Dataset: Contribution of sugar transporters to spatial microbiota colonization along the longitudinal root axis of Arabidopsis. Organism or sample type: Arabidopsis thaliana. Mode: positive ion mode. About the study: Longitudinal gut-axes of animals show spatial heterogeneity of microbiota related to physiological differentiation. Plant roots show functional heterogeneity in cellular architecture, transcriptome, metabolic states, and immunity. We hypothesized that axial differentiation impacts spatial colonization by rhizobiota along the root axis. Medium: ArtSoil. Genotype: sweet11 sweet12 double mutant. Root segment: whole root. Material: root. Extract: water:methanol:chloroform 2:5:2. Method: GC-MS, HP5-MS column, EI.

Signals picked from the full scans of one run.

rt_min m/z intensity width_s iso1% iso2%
11.47 91.0 2.2e3 5 - -
11.47 120.1 6.5e3 2 14 -
11.47 146.1 4.1e3 2 - -
11.48 243.1 3.4e3 2 22 -
11.49 271.0 2.3e3 2 - -
11.50 112.0 2.2e3 2 - -
11.51 239.0 1.8e4 1 21 11
11.51 342.1 1.1e4 1 31 18
11.52 84.1 2.7e3 2 - -
11.53 447.1 4.0e3 2 - -
11.53 143.0 2.2e3 3 - -
11.53 102.0 2.2e3 2 - -
11.53 448.1 2.1e3 1 - -
11.54 292.1 9.5e3 2 - -
11.54 205.0 5.7e3 2 19 -
11.54 220.1 5.3e3 2 - -
11.54 217.1 4.9e3 2 - -
11.54 293.1 3.4e3 2 - -
11.54 83.1 5.3e3 2 - -
11.54 231.1 3.7e3 2 - -
11.55 317.1 2.2e3 2 31 -
11.56 191.0 4.1e3 2 19 -
11.57 232.0 5.9e3 2 - -
11.57 242.1 3.0e3 2 - -
11.57 214.1 2.9e3 2 - -
11.57 275.1 2.3e3 2 28 -
11.60 100.0 5.0e3 2 - -
11.61 243.2 4.7e3 2 - -
11.61 146.1 2.5e3 2 - -
11.62 207.0 1.4e4 3 22 17
11.62 222.1 8.7e3 2 - -
11.62 295.1 7.3e3 2 33 23
11.62 341.0 5.9e3 1 - -
11.62 223.0 5.0e3 2 14 9
11.62 281.0 4.0e3 2 - -
11.62 266.9 3.1e3 2 - -
11.62 342.0 2.4e3 1 - -
11.63 355.1 5.3e3 2 - -
11.63 324.9 2.2e3 2 - -
11.63 356.0 2.1e3 2 - -
11.63 219.1 1.1e4 2 - -
11.63 117.0 5.5e3 3 - -
11.64 129.0 3.6e3 2 - -
11.66 83.1 4.3e3 2 - -
11.66 215.1 2.2e3 2 - -
11.66 159.0 3.1e3 2 - -
11.67 243.0 2.1e3 3 - -
11.69 217.1 1.6e4 2 22 12
11.69 244.0 2.2e3 2 - -
11.69 292.1 9.7e3 2 - -
11.69 220.1 5.4e3 2 - -
11.69 205.1 5.2e3 2 24 -
11.70 293.1 3.4e3 2 - -
11.70 204.0 4.0e3 2 - -
11.73 383.2 4.6e3 2 32 14
11.73 201.0 2.2e3 3 - -
11.73 169.1 6.7e3 2 - -
11.73 83.0 3.4e3 2 - -
11.73 201.1 2.3e3 2 - -
11.75 247.1 2.7e3 2 26 19
11.76 156.0 3.4e3 2 - -
11.76 155.0 2.5e3 2 - -
11.76 128.0 2.2e3 2 - -
11.76 129.0 6.6e3 2 - -
11.76 257.1 4.3e3 1 24 -
11.76 198.0 4.2e3 2 - -
11.76 288.0 2.3e3 2 - -
11.78 243.1 2.5e3 2 - -
11.79 184.0 5.7e3 5 - -
11.79 130.0 1.0e4 3 - -
11.79 110.0 5.4e3 2 - -
11.79 70.1 5.3e3 2 - -
11.79 224.0 4.1e3 2 - -
11.80 299.1 1.6e4 2 30 15
11.80 115.1 6.7e3 2 - -
11.80 116.0 5.4e3 2 - -
11.80 100.0 4.5e3 3 - -
11.80 315.0 3.9e3 2 29 17
11.80 114.1 2.2e3 2 - -
11.80 84.0 1.1e4 2 - -
11.80 91.0 9.2e3 2 15 -
11.80 146.1 7.8e3 2 - -
11.80 132.1 7.4e3 2 - -
11.80 105.0 6.9e3 2 - -
11.80 104.0 4.2e3 2 - -
11.80 118.0 3.9e3 2 - -
11.80 144.0 2.5e3 2 - -
11.80 71.0 2.3e3 3 - -
11.81 250.1 1.1e4 2 22 8
11.81 103.0 7.2e3 3 - -
11.81 102.0 5.8e3 2 - -
11.81 159.0 2.5e3 2 - -
11.81 117.0 5.4e3 3 - -
11.81 173.0 2.2e3 3 - -
11.82 153.0 3.4e3 2 - -
11.82 83.0 2.2e3 2 - -
11.82 369.1 2.2e3 2 35 15
11.83 272.1 2.4e3 2 - -
11.88 85.1 5.2e3 2 - -
11.88 71.1 7.4e3 2 - -
11.88 99.0 2.2e3 2 - -
11.92 128.0 3.0e3 2 - -
11.93 116.0 1.3e4 2 - -
11.93 130.0 1.1e4 2 - -
11.93 74.0 6.9e3 3 - -
11.93 132.0 3.2e3 2 - -
11.93 244.0 3.0e3 2 - -
11.93 186.0 2.1e3 2 - -
11.93 100.0 4.4e3 3 - -
11.93 118.0 4.1e3 2 - -
11.93 143.0 3.3e3 2 - -
11.93 141.0 2.8e3 2 - -
11.93 144.0 2.2e3 2 - -
11.93 157.0 3.3e3 2 - -
11.93 261.1 2.8e3 2 23 -
11.94 234.1 1.2e4 2 24 10
11.94 191.0 4.9e3 2 - -
11.94 231.1 4.4e3 2 - -
11.94 233.0 2.9e3 2 - -
11.94 393.2 2.2e3 2 31 -
11.94 71.0 4.1e3 2 - -
11.94 221.0 2.5e3 2 - -
11.95 218.1 3.9e3 3 - -
11.98 155.1 3.6e3 3 - -
11.99 227.1 1.2e4 2 21 13
11.99 129.0 4.9e3 5 - -
11.99 301.1 4.4e3 1 30 15
11.99 154.0 3.4e3 2 - -
11.99 217.1 7.4e3 4 - -
11.99 344.2 6.0e3 2 34 20
11.99 225.0 2.1e3 4 - -
11.99 211.0 1.7e4 4 18 13
12.00 283.0 5.6e3 4 26 20
12.00 243.0 2.5e3 7 - -
12.03 156.0 1.0e4 2 - -
12.03 157.1 5.5e3 2 - -
12.04 327.1 3.2e3 2 - -
12.04 174.1 2.3e3 2 - -
12.08 244.1 3.7e3 4 - -
12.08 217.1 9.4e3 2 23 -
12.13 188.0 4.2e3 2 - -
12.13 159.0 3.3e3 2 - -
12.13 102.0 4.5e3 2 - -
12.13 216.1 3.8e3 2 - -
12.13 243.1 2.9e3 2 - -
12.13 70.0 7.8e3 2 - -
12.13 143.1 4.5e3 2 - -
12.13 144.1 3.6e3 2 - -
12.13 162.1 2.8e3 2 - -
12.14 146.1 2.5e3 3 - -
12.17 150.0 2.3e3 2 - -
12.18 130.0 1.0e4 3 - -
12.18 132.0 5.4e3 2 - -
12.18 72.1 5.3e3 3 - -
12.18 274.1 4.9e3 2 31 23
12.18 113.0 3.6e3 2 - -
12.18 203.0 3.3e3 2 - -
12.18 135.0 3.0e3 2 - -
12.18 216.0 2.8e3 2 - -
12.18 155.1 2.3e3 3 - -
12.18 83.0 2.3e3 2 - -
12.18 321.1 2.1e3 2 - -
12.18 363.2 1.6e4 2 27 13
12.18 100.1 1.5e4 2 - -
12.18 204.1 1.4e4 2 - -
12.18 133.0 1.3e4 2 - -
12.18 258.1 1.2e4 2 25 13
12.18 140.1 7.1e3 2 - -
12.18 245.2 6.5e3 1 - -
12.18 320.1 5.8e3 2 - -
12.18 221.1 5.5e3 2 24 -
12.18 174.0 5.1e3 2 - -
12.18 115.1 5.1e3 2 - -
12.18 114.0 5.0e3 2 - -
12.18 101.0 4.2e3 3 - -
12.18 202.1 4.1e3 2 - -
12.18 205.0 3.5e3 2 - -
12.18 214.0 3.3e3 2 - -
12.18 244.1 2.6e3 2 - -
12.18 154.0 2.5e3 2 - -
12.18 189.0 2.2e3 3 - -
12.19 190.0 2.4e3 2 - -
12.19 217.1 9.0e3 2 - -
12.20 201.0 2.5e3 2 - -
12.20 188.0 2.7e3 4 - -
12.21 146.1 4.6e3 3 - -
12.22 268.0 2.1e3 2 - -
12.22 223.1 4.6e3 2 25 -
12.23 267.1 6.5e3 2 - -
12.23 193.0 3.4e3 2 - -
12.23 262.1 1.1e4 2 30 12
12.27 61.0 6.1e3 2 - -
12.28 100.0 7.3e3 2 - -
12.28 185.1 3.6e3 2 - -
12.28 266.1 3.5e3 2 - -
12.28 83.0 2.8e3 2 - -
12.28 146.1 2.4e3 1 - -
12.28 96.1 8.5e3 2 - -
12.28 110.0 4.0e3 2 - -
12.28 138.1 3.4e3 2 - -
12.28 91.0 2.7e3 3 - -
12.30 231.1 6.3e3 1 - -
12.30 191.0 2.9e3 4 - -
12.33 146.0 2.5e3 2 - -
12.33 190.0 2.4e3 2 - -
12.33 188.1 1.5e4 2 - -
12.33 216.1 7.1e3 2 - -
12.33 303.1 4.3e3 1 32 22
12.33 189.0 3.8e3 2 - -
12.33 218.1 3.5e3 2 - -
12.33 213.0 2.2e3 3 - -
12.34 172.1 2.2e3 2 - -
12.34 217.1 5.4e3 2 - -
12.34 204.0 3.8e3 2 - -
12.35 333.1 3.8e3 1 31 23
12.35 197.0 4.6e3 2 - -
12.35 286.1 3.0e3 2 - -
12.35 86.0 2.9e3 2 - -
12.35 89.0 2.7e3 3 - -
12.36 285.0 2.7e3 2 - -
12.37 84.0 2.3e3 3 - -
12.37 221.0 2.3e3 3 - -
12.37 397.2 7.7e3 2 36 13
12.37 377.1 6.5e3 2 21 9
12.38 117.0 1.2e4 2 15 -
12.38 129.0 6.2e3 2 - -
12.39 257.2 1.2e4 2 22 -
12.39 132.0 4.9e3 2 - -
12.39 145.0 2.7e3 2 - -
12.39 146.0 2.3e3 3 - -
12.40 211.0 4.4e3 3 22 -
12.41 283.0 2.8e3 2 20 -
12.44 214.2 5.1e3 2 23 -
12.45 323.1 2.5e3 2 26 -
12.46 189.0 7.0e3 2 - -
12.46 403.2 6.2e3 1 - -
12.46 404.2 2.9e3 1 - -
12.47 221.1 6.8e3 4 24 18
12.47 71.1 3.0e3 2 - -
12.47 327.0 2.8e3 2 - -
12.47 85.1 2.3e3 2 - -
12.47 326.1 3.7e3 2 - -
12.48 271.0 3.1e3 2 25 -
12.50 355.1 1.2e4 2 34 26
12.50 231.1 5.3e3 2 - -
12.50 281.0 4.2e3 4 29 28
12.50 401.0 2.6e3 2 - -
12.51 245.1 1.5e4 2 23 15
12.55 217.1 5.2e3 4 - -
12.55 205.0 3.1e3 3 - -
12.55 191.0 2.9e3 3 - -
12.55 243.1 2.4e3 3 - -
12.63 275.1 2.5e3 2 - -
12.63 307.1 7.0e3 2 33 15
12.64 217.1 1.5e4 2 - -
12.65 245.1 7.6e3 4 - -
12.66 261.1 2.3e3 2 - -
12.67 84.0 3.8e3 2 - -
12.67 363.1 2.7e3 2 35 17
12.67 61.0 2.4e3 2 - -
12.67 86.0 2.4e3 2 - -
12.67 173.0 2.2e3 2 - -
12.67 213.1 1.4e4 2 - -
12.67 333.1 1.2e4 2 26 -
12.67 115.1 1.2e4 2 - -
12.67 348.2 1.1e4 2 35 17
12.67 215.1 1.1e4 2 - -
12.67 130.0 1.0e4 2 - -
12.67 118.0 8.8e3 2 - -
12.67 204.1 8.3e3 2 - -
12.67 216.1 8.3e3 2 - -
12.67 114.0 8.0e3 2 - -
12.67 134.0 7.6e3 3 - -
12.67 72.1 7.6e3 2 - -
12.67 203.0 7.1e3 2 - -
12.67 259.1 6.9e3 2 - -
12.67 172.0 6.6e3 2 - -
12.67 128.0 6.6e3 2 - -
12.67 144.0 5.5e3 2 - -
12.67 214.1 5.2e3 2 - -
12.67 129.0 5.0e3 3 - -
12.67 169.0 4.6e3 2 - -
12.67 146.1 4.6e3 3 - -
12.67 102.0 4.4e3 2 - -
12.67 316.1 4.4e3 2 35 20
12.67 101.0 4.2e3 2 - -
12.67 335.1 3.8e3 2 - -
12.67 174.0 3.7e3 2 - -
12.67 191.0 3.5e3 2 - -
12.67 230.1 2.7e3 2 - -
12.67 260.1 2.7e3 2 - -
12.67 158.0 2.3e3 2 - -
12.67 171.0 2.2e3 4 - -
12.67 90.0 2.1e3 2 - -
12.67 103.0 1.2e4 3 14 -
12.67 243.1 9.2e3 2 - -
12.67 244.1 4.4e3 2 - -
12.67 408.2 4.3e3 2 44 25
12.67 221.0 3.3e3 4 - -
12.67 205.1 3.2e3 5 - -
12.67 98.0 2.9e3 2 - -
12.67 125.0 2.9e3 2 - -
12.67 229.1 2.8e3 2 - -
12.67 242.0 2.6e3 2 - -
12.67 119.0 2.4e3 2 - -
12.67 154.0 2.1e3 2 - -
12.68 305.1 6.5e3 2 32 -
12.68 271.0 5.2e3 1 29 28
12.68 246.1 4.4e3 2 - -
12.68 336.1 3.7e3 2 - -
12.68 70.0 2.6e3 3 - -
12.68 307.1 4.9e3 2 - -
12.68 347.1 2.2e3 2 - -
12.69 451.1 3.1e3 2 38 23
12.75 174.1 5.8e3 2 - -
12.78 231.0 2.1e3 2 - -
12.79 85.1 5.9e3 2 - -
12.79 197.1 2.8e3 2 19 -
12.80 71.1 5.5e3 2 - -
12.80 99.1 2.4e3 2 - -
12.82 205.1 5.3e3 2 - -
12.82 117.0 4.9e3 4 - -
12.82 233.0 3.4e3 2 - -
12.82 189.0 9.3e3 2 - -
12.82 277.1 6.0e3 2 25 16
12.82 160.0 5.2e3 2 - -
12.82 191.0 3.9e3 2 20 -
12.82 89.0 3.2e3 2 - -
12.82 169.0 2.4e3 2 - -
12.83 204.1 5.0e3 3 - -
12.83 190.0 2.3e3 2 - -
12.83 187.0 2.7e3 2 - -
12.86 145.0 3.4e3 2 - -
12.86 132.0 2.7e3 3 - -
12.86 113.0 2.7e3 5 - -
12.86 157.1 1.1e4 2 - -
12.86 84.0 9.8e3 2 - -
12.86 83.1 9.4e3 2 - -
12.86 90.1 7.6e3 2 - -
12.86 229.1 7.2e3 2 - -
12.86 158.0 6.8e3 2 - -
12.86 275.1 4.9e3 2 24 -
12.86 172.1 3.2e3 2 - -
12.86 140.0 2.5e3 2 - -
12.86 144.0 2.4e3 4 - -
12.86 131.0 1.2e4 2 - -
12.86 74.1 8.6e3 2 - -
12.86 230.1 3.8e3 2 - -
12.86 146.0 2.8e3 4 - -
12.86 61.0 2.6e3 2 - -
12.86 258.1 2.6e3 2 - -
12.86 257.1 2.4e3 2 - -
12.87 243.1 6.4e3 2 - -
12.87 139.0 3.2e3 2 - -
12.87 142.0 2.8e3 2 - -
12.87 220.0 2.9e3 2 - -
12.90 166.0 7.3e3 2 21 -
12.90 181.1 4.0e3 2 23 -
12.90 224.0 3.9e3 2 - -
12.90 255.1 3.8e3 2 29 -
12.90 240.0 2.6e3 2 - -
12.90 239.1 2.3e3 2 - -
12.90 128.1 1.1e4 2 - -
12.90 116.1 1.1e4 2 - -
12.90 232.1 4.8e3 2 - -
12.90 109.0 3.5e3 2 - -
12.90 98.1 2.7e3 2 - -
12.90 216.0 2.7e3 2 - -
12.90 188.0 2.6e3 2 - -
12.90 211.0 2.4e3 2 - -
12.90 85.1 7.1e3 2 - -
12.90 183.1 3.0e3 2 - -
12.90 279.1 2.3e3 2 - -
12.90 110.0 2.1e3 3 - -
12.91 292.2 1.3e4 2 26 8
12.91 288.1 2.5e3 1 - -
12.92 129.0 8.5e3 2 - -
12.92 221.1 6.3e3 2 23 11
12.92 145.0 3.2e3 2 - -
12.92 306.1 2.8e3 2 - -
12.92 165.0 2.5e3 2 - -
12.92 275.1 9.4e3 2 23 -
12.96 137.1 2.9e3 2 - -
12.96 231.1 6.5e3 2 - -
12.96 81.0 2.3e3 2 - -
12.96 111.1 2.3e3 2 - -
12.96 109.0 2.2e3 2 - -
12.96 274.1 2.1e3 2 - -
12.96 97.1 1.9e4 2 - -
12.96 189.0 1.1e4 2 - -
12.96 133.0 5.9e3 3 - -
12.96 83.1 4.3e3 2 - -
12.96 278.1 4.0e3 2 - -
12.96 99.1 4.0e3 2 - -
12.96 123.1 3.8e3 2 - -
12.96 115.0 3.5e3 3 - -
12.96 305.1 3.3e3 2 - -
12.96 98.1 3.2e3 2 - -
12.96 179.1 2.9e3 2 - -
12.96 82.1 2.6e3 2 - -
